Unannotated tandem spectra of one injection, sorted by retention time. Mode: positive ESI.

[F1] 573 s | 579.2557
m/z 101.0732|57 142.9378|241 164.9185|1000 166.0792|50 200.9391|57 210.9254|333 240.8977|58 244.9637|84 280.8732|73 459.2263|69 473.7974|60 475.7090|49 550.7869|58 576.4922|58.

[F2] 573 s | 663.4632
m/z 99.0841|484 148.9802|382 164.9167|1000 173.0729|560 199.0918|592 233.9151|713 255.0509|389 264.8702|420 342.8789|598 349.1786|433 597.4473|420 616.7905|611 620.3962|478 661.4782|420.

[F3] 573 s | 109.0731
m/z 109.0767|1000.

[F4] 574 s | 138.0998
m/z 137.0840|413 137.1070|456 138.1034|1000.

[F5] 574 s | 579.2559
m/z 107.9729|60 164.9178|1000 166.9166|79 175.1465|75 210.9235|112 217.0969|70 241.0866|74 274.8855|72 282.2717|152 289.1410|58 310.2467|86 324.2897|92 331.3062|87 368.8443|83.

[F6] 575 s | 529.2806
m/z 87.0424|140 142.9378|1000 158.9148|185 160.9159|187 190.9015|361 301.0053|123 395.1526|216 400.7580|181 511.2769|810 512.2795|696 520.3753|161 526.4404|152 527.3666|145 529.2820|179.

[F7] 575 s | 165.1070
m/z 83.0574|351 124.0857|1000 135.9648|460.

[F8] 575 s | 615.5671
m/z 147.0540|658 171.1395|921 215.1765|658 241.0988|728 243.2072|588 251.0438|693 263.8656|579 282.9755|605 409.3933|596 429.3313|754 547.4225|1000 549.0196|605 559.5106|561 613.4631|623.

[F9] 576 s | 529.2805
m/z 142.9391|1000 142.9886|170 160.9509|169 190.9072|274 192.9133|137 208.9091|108 302.2218|135 358.8337|148 378.3346|160 400.8334|117 474.8763|113 511.2808|828 527.3524|190 527.3952|166.

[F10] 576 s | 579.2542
m/z 104.0826|94 142.9385|78 144.9421|92 164.9192|1000 210.9240|353 212.9145|78 216.0942|63 239.0454|90 309.2686|63 334.2775|54 511.2839|67 514.9943|62 530.2935|75 576.9795|60.

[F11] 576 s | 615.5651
m/z 95.0910|1000 158.9617|789 184.8884|789 308.8832|684 326.8633|623 425.7793|710 433.3524|658 480.7695|719 487.2439|658 490.8525|929 547.4448|701 547.4796|658 548.4506|842 613.4344|745.

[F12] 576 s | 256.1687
m/z 133.0776|108 133.9694|21 134.0856|75 177.1164|114 195.1002|121 216.1080|111 233.9025|62 239.1027|107 239.1500|1000 239.2060|13 240.1556|182.

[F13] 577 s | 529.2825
m/z 142.9372|1000 144.9332|90 158.9170|89 172.9756|89 173.1228|101 226.9507|112 233.0743|120 242.9381|102 362.9253|117 468.9832|83 487.3555|95 511.2873|424 512.2820|248 513.2893|105.

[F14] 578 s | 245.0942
m/z 107.9648|108 124.0884|207 135.8533|33 160.0997|152 179.9745|130 245.0964|1000.

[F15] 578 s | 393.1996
m/z 132.9789|412 157.0828|472 158.9688|527 226.9516|1000 266.8387|273 331.0001|515 341.1622|436 367.2075|327 391.2603|267.

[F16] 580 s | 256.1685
m/z 89.0600|285 177.1173|114 189.0956|84 197.2195|88 213.1289|107 230.1089|88 239.1196|129 239.1466|1000 240.1523|67 240.1743|57 241.1428|23 254.2476|72.

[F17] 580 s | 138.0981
m/z 80.9475|120 138.1002|1000.

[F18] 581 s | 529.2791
m/z 142.9367|742 142.9718|184 158.9131|426 158.9612|207 190.9037|126 191.9010|310 207.0800|134 249.2570|152 314.8703|131 363.9333|197 371.8080|154 511.2805|1000 512.3068|169 526.9358|127.

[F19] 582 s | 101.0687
m/z 100.0715|109 100.1110|86 101.0693|1000 101.0991|128.

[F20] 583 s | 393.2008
m/z 90.9758|819 158.9621|852 223.0554|492 226.9511|1000 227.0077|221 323.2164|729.

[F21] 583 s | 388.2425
m/z 133.0888|522 172.9572|174 220.9501|546 252.9936|502 253.0680|343 287.1443|266 296.8310|246 340.0374|300 370.9667|420 371.2229|700 372.2310|1000.

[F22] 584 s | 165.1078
m/z 97.0774|115 109.0754|132 123.0938|104 148.0816|49 165.1110|1000.

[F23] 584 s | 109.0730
m/z 108.0570|229 108.0766|256 109.0759|1000.

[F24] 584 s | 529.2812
m/z 142.9366|1000 179.0956|421 190.8989|663 190.9736|311 191.9017|326 226.9545|949 360.8983|352 388.0562|238 460.7669|293 511.2803|370 512.2925|344 513.3113|267 526.4153|282 527.3993|450.

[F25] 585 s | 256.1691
m/z 90.9784|132 133.0839|421 133.1320|99 135.0758|65 157.0781|102 167.9590|95 195.1240|140 239.1479|1000 239.1822|96 240.1573|209 241.1480|170.

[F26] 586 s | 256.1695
m/z 89.0579|108 173.1043|161 177.1082|56 191.0034|125 195.1393|168 239.1463|1000 239.1870|134 240.1437|141 241.0772|23 241.2498|26 246.9076|85.

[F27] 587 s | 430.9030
m/z 107.9674|220 158.9607|460 178.9000|151 226.9508|1000 262.9452|136 264.8575|203 294.9356|292 306.1683|121 374.1726|156 415.2619|680 416.2548|255 428.2403|184 428.9632|160 429.3837|212.

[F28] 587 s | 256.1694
m/z 133.0842|344 182.0865|154 199.0060|136 213.1115|150 239.1465|1000 240.1450|27 241.1567|179.

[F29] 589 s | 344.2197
m/z 107.9650|111 175.0323|126 175.0893|148 206.9781|157 229.1391|221 240.1531|132 277.1805|124 327.1611|202 327.2006|1000 328.2162|134 342.3121|165 344.2185|173.

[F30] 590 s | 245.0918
m/z 115.9658|61 124.0846|177 185.8871|55 187.1268|117 221.9926|128 229.1491|88 245.0954|1000.

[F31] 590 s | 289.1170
m/z 161.0811|701 184.8871|819 242.9255|173 287.1460|1000 287.1996|433.

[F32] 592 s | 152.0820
m/z 111.0543|179 152.0835|1000.

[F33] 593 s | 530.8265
m/z 133.0878|197 135.0014|185 158.9647|778 226.9517|1000 228.9546|165 294.9421|484 302.8185|170 358.8955|135 396.9717|237 468.7238|185 484.7416|140 511.2808|147 528.3283|209 529.3025|202.

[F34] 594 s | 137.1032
m/z 119.9572|155 137.1072|1000.

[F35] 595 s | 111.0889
m/z 110.0713|359 111.0676|182 111.0903|1000.

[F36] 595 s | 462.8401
m/z 90.9756|375 117.0942|451 198.8697|430 216.9204|435 226.9476|1000 258.9503|451 260.9454|333 295.0938|342 307.9153|312 321.1448|312 326.9378|338 329.2017|342 336.8283|418 414.7678|342.

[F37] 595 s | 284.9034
m/z 112.1434|151 216.9238|1000 226.0509|384 238.8756|314 261.8946|384 283.1322|308 283.2805|308.

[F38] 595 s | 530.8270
m/z 90.9770|227 92.1268|166 142.9395|190 158.9685|203 200.8662|201 226.9516|1000 266.9803|159 316.8574|152 327.8282|219 362.9233|177 498.2993|227 514.9722|177 527.9613|219 528.3586|194.

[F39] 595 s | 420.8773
m/z 80.9472|224 90.9756|1000 147.9957|340 158.9674|456 185.8805|221 216.9217|911 224.9691|323 226.9524|228 240.9225|214 285.0104|244 302.9173|304 354.9546|251 418.2440|238 419.2462|300.

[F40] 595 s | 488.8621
m/z 124.0854|142 158.9627|319 184.8889|114 190.9722|137 200.1067|171 216.9192|1000 218.9261|117 226.9508|452 240.9273|89 300.9083|107 308.8968|206 353.8876|121 420.8982|302 487.3279|258.

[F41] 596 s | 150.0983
m/z 107.0575|779 110.0707|846 134.0821|1000.

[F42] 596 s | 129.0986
m/z 85.0409|224 129.1017|1000.

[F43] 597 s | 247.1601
m/z 117.9564|55 124.0851|1000 124.1147|11 125.0854|155 153.9959|60 163.9076|37 206.1355|140 214.8936|40 235.9373|56 237.0336|34.

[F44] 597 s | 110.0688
m/z 88.0037|288 92.0039|173 92.9458|223 97.0092|126 97.0270|443 98.0135|229 98.9608|159 99.9461|161 100.0139|424 100.0328|192 100.9557|163 106.0137|375 107.0117|357 110.0713|1000.

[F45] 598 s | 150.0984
m/z 96.9747|326 113.9403|306 114.9612|259 115.9641|374 116.9689|629 118.9656|1000 131.9501|259 131.9690|456 132.8969|241 132.9679|582 133.9556|326 140.0033|408 141.9559|269 150.0957|255.

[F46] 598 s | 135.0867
m/z 74.9395|196 84.9589|194 94.9393|86 99.9312|189 100.1362|91 110.0059|150 115.9662|988 115.9858|245 116.9529|250 117.0835|64 117.9586|1000 122.9825|208 127.9703|115.

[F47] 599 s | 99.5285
m/z 77.9980|33 79.0168|237 82.0217|42 87.0022|211 88.0228|1000 89.0004|94 89.0249|67 91.0256|152 96.0089|95 97.0082|190 97.0282|705 98.0068|89.

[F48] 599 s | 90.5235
m/z 74.9753|130 79.0191|304 87.0007|171 88.0237|1000 88.0769|49 89.0205|43.

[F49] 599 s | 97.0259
m/z 78.9966|846 79.0215|1000 87.0047|727.

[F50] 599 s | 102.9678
m/z 79.0170|67 84.8974|69 84.9609|1000 88.0224|389 97.0272|150 102.9697|262.

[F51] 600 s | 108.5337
m/z 79.0172|388 86.0066|427 87.0038|511 90.9483|1000 91.0071|441 95.0088|348 96.0109|511 97.0257|560 98.0129|855 99.0079|661.

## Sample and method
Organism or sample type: Homo sapiens
Instrument: maXis
Sample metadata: method: C18 reverse phase, ESI positive, maXis; extract: ethanol-water 1:1; clinical group: healthy; material: facial skin swab
Study: Shiseido skin samples
Keywords: skin, beauty products
Repository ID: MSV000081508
